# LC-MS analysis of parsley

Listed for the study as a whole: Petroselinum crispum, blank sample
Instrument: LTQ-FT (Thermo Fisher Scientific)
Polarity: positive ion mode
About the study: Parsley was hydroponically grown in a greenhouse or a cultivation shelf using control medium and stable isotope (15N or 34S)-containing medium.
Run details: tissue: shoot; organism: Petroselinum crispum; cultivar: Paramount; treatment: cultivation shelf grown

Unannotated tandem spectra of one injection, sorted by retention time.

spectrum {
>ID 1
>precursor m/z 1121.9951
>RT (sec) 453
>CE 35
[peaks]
321.8843;1.1 453.8788;3.2
532.0590;1.1 554.2427;2.0
565.7793;2.3 573.0126;1.2
624.3812;3.7 646.2032;1.7
654.1199;3.0 655.0505;2.4
658.2652;1.5 675.2526;2.8
678.9146;2.9 746.3716;1.2
753.9810;2.8 766.1915;5.5
767.0136;6.2 778.2260;13.8
790.0852;4.8 858.4105;2.0
878.1405;34.4 878.9302;14.0
890.1370;21.0 891.2810;6.7
990.0835;100.0 991.2727;15.0
1094.7374;2.0
}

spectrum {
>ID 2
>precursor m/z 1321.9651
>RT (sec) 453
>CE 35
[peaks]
534.0178;1.7 554.4182;2.5
640.0846;3.8 696.5084;1.8
734.2551;2.1 746.3931;1.9
766.2654;3.2 771.4497;2.2
856.1959;2.9 865.9567;1.4
878.2267;11.0 958.0996;2.4
966.1940;1.4 967.2914;1.8
976.1157;2.1 978.0850;11.4
979.3811;5.0 980.0364;3.1
990.2069;34.0 1057.9895;2.0
1078.2269;19.6 1079.3647;1.4
1090.0858;39.5 1091.3124;4.2
1106.1239;2.8 1170.0826;2.7
1190.0381;100.0 1191.3391;4.6
}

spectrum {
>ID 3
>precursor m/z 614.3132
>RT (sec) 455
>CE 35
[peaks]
286.8052;15.1 296.3047;29.2
463.8698;15.6 469.9848;21.2
471.6642;22.6 524.9904;8.2
531.0562;39.4 542.1961;13.1
550.4071;30.8 556.8892;5.0
567.5284;40.0 570.7980;13.3
572.9080;6.3 575.8819;16.9
582.4307;100.0 594.7380;17.8
595.7682;39.8 604.5485;22.1
605.4275;25.5 606.0604;61.3
}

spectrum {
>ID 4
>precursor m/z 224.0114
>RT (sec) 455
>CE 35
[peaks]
97.9555;2.7 134.1126;3.1
151.9199;7.9 153.0269;8.6
154.0758;2.0 163.0294;3.8
164.8747;2.6 167.1293;1.9
175.0906;3.4 178.0270;3.2
179.0243;2.9 179.8301;2.3
181.1927;1.8 182.9568;100.0
195.0518;3.9 201.0454;6.4
205.1513;6.0 206.1135;12.0
207.1231;28.9 208.0584;42.1
209.0643;4.4
}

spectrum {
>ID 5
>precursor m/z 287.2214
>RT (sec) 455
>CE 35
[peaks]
110.9206;1.5 120.9176;1.0
124.9774;1.4 147.0621;1.0
160.9734;1.3 163.1362;1.1
185.1718;1.0 186.8630;1.7
189.0155;2.1 198.9823;5.0
201.0821;7.1 202.9580;100.0
206.9315;2.2 214.9496;2.8
223.0784;2.8 225.0624;5.6
229.2095;3.5 231.1971;2.5
233.2732;2.7 241.0883;4.1
245.7448;12.1 259.1928;3.7
260.1123;1.3 268.7419;27.4
}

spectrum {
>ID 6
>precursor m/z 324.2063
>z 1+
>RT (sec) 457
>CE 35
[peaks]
212.2492;2.1 213.2455;4.8
268.1847;34.1 269.1943;100.0
283.8495;1.4 297.1404;1.1
307.0602;2.7 310.1130;1.6
}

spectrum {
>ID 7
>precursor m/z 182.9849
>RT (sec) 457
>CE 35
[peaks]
138.9904;1.7 141.8835;100.0
147.0870;2.1 159.8203;1.3
164.9896;5.8
}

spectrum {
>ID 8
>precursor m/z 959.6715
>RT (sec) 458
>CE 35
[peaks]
885.3376;35.1 941.4785;100.0
}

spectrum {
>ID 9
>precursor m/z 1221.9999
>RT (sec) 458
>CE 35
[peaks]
443.1201;3.7 447.1120;2.2
555.0765;1.9 653.9890;2.6
666.1738;4.7 734.1157;1.5
746.0372;6.5 757.9882;3.6
765.8442;4.7 778.1608;11.8
779.3253;1.8 858.0333;3.4
859.1614;1.5 866.0248;9.2
867.4010;2.7 870.1763;3.7
877.9943;24.9 878.9708;7.0
889.8674;11.3 890.4722;5.5
978.2985;16.5 979.2352;7.6
990.2339;55.5 991.3181;6.6
998.1843;2.4 1070.0931;1.8
1090.1057;100.0 1091.2700;21.7
}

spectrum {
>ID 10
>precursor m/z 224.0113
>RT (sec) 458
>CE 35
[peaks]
108.9117;2.0 122.9592;1.5
123.9593;2.8 133.9112;1.5
135.1488;4.0 151.9972;9.7
153.1066;9.5 161.9282;3.1
164.1788;3.1 168.0523;5.3
177.0811;8.6 178.1520;6.9
180.0516;2.5 181.0280;6.4
182.0932;5.7 182.9199;100.0
192.9809;1.9 194.0323;4.9
194.9305;1.6 196.2093;6.0
200.9757;12.7 202.8723;3.1
205.1930;19.9 206.2124;30.4
207.0742;40.8 208.0731;55.3
208.9950;5.6 210.1159;6.6
}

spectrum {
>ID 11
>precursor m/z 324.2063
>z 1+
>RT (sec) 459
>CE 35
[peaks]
212.1532;1.8 213.1295;2.0
268.1298;55.9 269.1749;100.0
283.9853;1.5 297.1906;1.5
307.0609;2.6 310.1413;1.6
}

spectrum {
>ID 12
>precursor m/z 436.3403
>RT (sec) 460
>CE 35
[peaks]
148.9191;2.0 357.1262;1.1
390.9629;100.0 391.9558;1.9
395.0056;4.9 399.7372;1.2
412.9306;1.4 418.1216;5.6
}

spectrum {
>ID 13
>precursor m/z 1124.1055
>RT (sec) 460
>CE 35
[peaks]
780.6387;13.7 860.1364;64.3
879.1605;8.8 880.2798;52.5
881.4360;100.0 891.2557;53.2
892.1213;92.1 991.9597;45.0
993.0256;55.9 1079.6985;32.2
1096.5170;24.6 1105.9777;38.4
1109.7063;21.6
}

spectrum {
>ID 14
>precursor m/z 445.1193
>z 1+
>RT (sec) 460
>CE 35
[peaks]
275.3356;6.3 292.3264;31.2
303.0099;8.3 309.3347;7.4
320.9006;5.4 323.1079;10.6
337.9754;10.1 341.2733;23.9
351.1552;4.6 357.0425;4.9
361.2122;8.5 371.3891;8.9
372.0666;5.2 384.8928;15.7
386.0453;13.6 396.7194;3.3
399.0547;2.3 401.8058;4.8
403.9002;47.4 417.1186;6.0
421.0044;5.8 425.0271;4.0
426.7802;37.0 427.4785;14.6
428.9517;100.0 436.6518;12.2
}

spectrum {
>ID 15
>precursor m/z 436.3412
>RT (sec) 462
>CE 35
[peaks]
260.2520;3.1 279.1403;1.7
372.0708;1.2 377.3313;1.0
381.4395;1.3 390.4278;14.7
391.1470;100.0 394.9514;1.9
415.4817;6.3 418.0223;1.8
418.8937;1.3 423.1073;1.0
}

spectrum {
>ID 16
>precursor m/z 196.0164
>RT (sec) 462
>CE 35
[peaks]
81.0738;1.2 110.8588;1.6
121.9474;1.1 135.1109;1.7
137.9963;100.0 139.0527;14.4
140.1781;1.3 151.1970;2.6
151.9516;9.0 154.8713;98.5
163.0693;3.0 168.0148;8.6
172.8578;2.3 177.0579;3.6
178.1567;13.7 179.1718;1.2
180.1112;1.7 181.1872;2.5
}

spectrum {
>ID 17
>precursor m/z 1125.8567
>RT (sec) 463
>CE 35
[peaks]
669.1931;100.0 993.0034;88.4
994.3922;29.2 1089.7260;21.3
1097.9773;92.8
}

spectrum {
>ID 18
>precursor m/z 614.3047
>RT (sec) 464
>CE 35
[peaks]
338.2933;29.3 413.6638;22.8
433.9189;17.8 484.9500;33.6
516.0558;25.4 572.5001;98.1
573.3810;59.3 578.3616;17.8
585.1013;25.4 588.6953;45.0
600.1358;37.9 605.0197;100.0
}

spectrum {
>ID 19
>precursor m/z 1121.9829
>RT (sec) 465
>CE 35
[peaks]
443.0522;1.4 455.1729;3.2
534.1200;1.9 565.8494;2.8
626.1304;1.9 633.7421;5.9
646.2352;1.8 652.3162;5.2
666.2158;8.2 667.2180;3.8
766.1498;7.0 778.0981;22.1
779.2241;5.5 790.0110;11.3
850.5073;1.8 858.3748;2.2
878.1158;27.3 879.1558;7.5
879.9268;4.6 890.0330;44.8
891.3188;9.5 990.1112;100.0
991.2972;18.7 1094.5054;6.9
}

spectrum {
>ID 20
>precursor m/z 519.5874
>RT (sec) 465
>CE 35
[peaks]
281.0169;26.5 298.8994;15.2
371.0167;21.2 439.8130;33.3
446.1397;32.0 456.7869;5.4
457.6682;11.9 459.8484;6.0
472.7901;11.9 475.2682;4.3
481.9724;6.0 491.4340;4.9
492.9398;5.4 495.3638;22.7
498.9487;10.3 501.1141;100.0
502.3827;73.0 503.1252;25.7
504.2321;32.0 507.7230;29.2
515.2727;21.6
}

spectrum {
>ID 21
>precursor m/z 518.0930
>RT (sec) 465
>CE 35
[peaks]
307.3308;20.8 396.2775;13.7
450.7989;100.0 460.1315;7.0
471.1657;17.8 472.0278;8.1
476.8353;53.9 489.8697;15.6
492.2020;14.2 495.2234;7.8
497.0745;20.6 498.0717;8.1
499.8087;29.1 500.7251;9.3
}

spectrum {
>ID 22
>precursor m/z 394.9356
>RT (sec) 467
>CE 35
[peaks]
150.9390;24.5 187.1687;16.0
190.8436;25.9 205.1362;32.6
213.2270;16.0 216.2715;19.5
265.0243;26.3 277.3205;36.5
283.1015;31.4 290.3008;21.4
296.9967;14.7 308.2510;59.0
309.8889;34.3 323.7754;79.1
338.9020;61.8 348.4149;48.3
349.0635;100.0 351.1559;95.0
351.8681;33.7 353.9250;80.1
367.2903;61.8 371.4180;59.8
374.2468;38.1 374.9390;41.8
376.1152;16.1 377.0479;67.5
377.7076;13.9 379.9638;27.1
}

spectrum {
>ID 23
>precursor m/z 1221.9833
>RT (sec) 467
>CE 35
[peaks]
646.0822;2.0 655.1516;1.8
666.0177;7.3 675.2942;2.1
746.2653;2.2 754.9894;1.4
758.4621;2.1 766.6455;3.4
778.0994;7.2 779.3751;1.5
856.1852;2.1 858.1849;2.3
866.0414;2.8 878.0396;13.4
878.7449;3.6 879.3719;1.5
890.1277;7.2 958.1171;2.6
970.1888;1.2 978.0862;14.7
979.0236;3.8 979.7247;1.5
988.0719;2.1 990.1462;38.8
991.1119;2.6 1090.1427;100.0
1091.1531;12.0 1099.6700;1.5
}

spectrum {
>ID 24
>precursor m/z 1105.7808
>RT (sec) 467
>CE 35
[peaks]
999.5283;80.6 1067.5482;100.0
}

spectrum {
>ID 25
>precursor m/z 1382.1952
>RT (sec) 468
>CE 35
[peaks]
840.5516;100.0
}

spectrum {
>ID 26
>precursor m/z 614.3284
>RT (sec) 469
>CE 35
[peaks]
506.0710;7.5 534.8868;19.6
540.9020;25.0 567.8747;24.0
568.6816;35.4 570.5641;17.6
573.5576;36.7 574.9752;20.1
577.7758;34.3 582.0406;25.6
591.1115;54.0 596.0297;100.0
599.1404;40.7 604.7615;48.3
606.7869;17.4 608.4353;34.1
}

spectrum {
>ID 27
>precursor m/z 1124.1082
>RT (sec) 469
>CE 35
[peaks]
880.2595;60.4 991.5643;41.7
1006.6310;74.5 1057.8323;43.9
1078.0740;100.0 1101.1587;42.0
}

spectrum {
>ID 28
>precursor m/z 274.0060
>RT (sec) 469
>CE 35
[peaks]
80.8936;3.2 93.0278;4.5
132.9875;2.5 143.9345;3.2
147.1461;8.2 149.0209;4.2
150.1715;3.1 154.8807;3.5
175.0400;5.4 176.2259;9.8
187.9016;4.9 192.2226;14.1
196.0287;4.9 198.8758;4.6
206.1056;1.8 211.9338;2.4
215.0741;5.6 217.7712;3.7
225.8352;6.1 228.0421;29.2
229.2086;6.7 230.1312;16.1
233.1647;100.0 245.8629;8.5
253.0661;11.5 255.0992;16.4
256.1208;65.3 257.1555;1.6
}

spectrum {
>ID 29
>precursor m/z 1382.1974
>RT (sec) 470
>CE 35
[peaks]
1336.0020;100.0
}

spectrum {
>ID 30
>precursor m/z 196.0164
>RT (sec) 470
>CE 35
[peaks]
89.1008;2.2 95.0602;1.9
124.0260;1.6 135.1362;2.1
138.0616;100.0 139.1378;17.3
140.1242;1.4 150.1639;2.9
151.1402;4.8 151.9747;7.4
154.8895;90.7 162.9865;3.4
166.1045;1.0 168.1179;3.7
172.9913;1.9 176.9151;3.4
177.9854;10.7 181.1482;1.0
182.2296;1.2
}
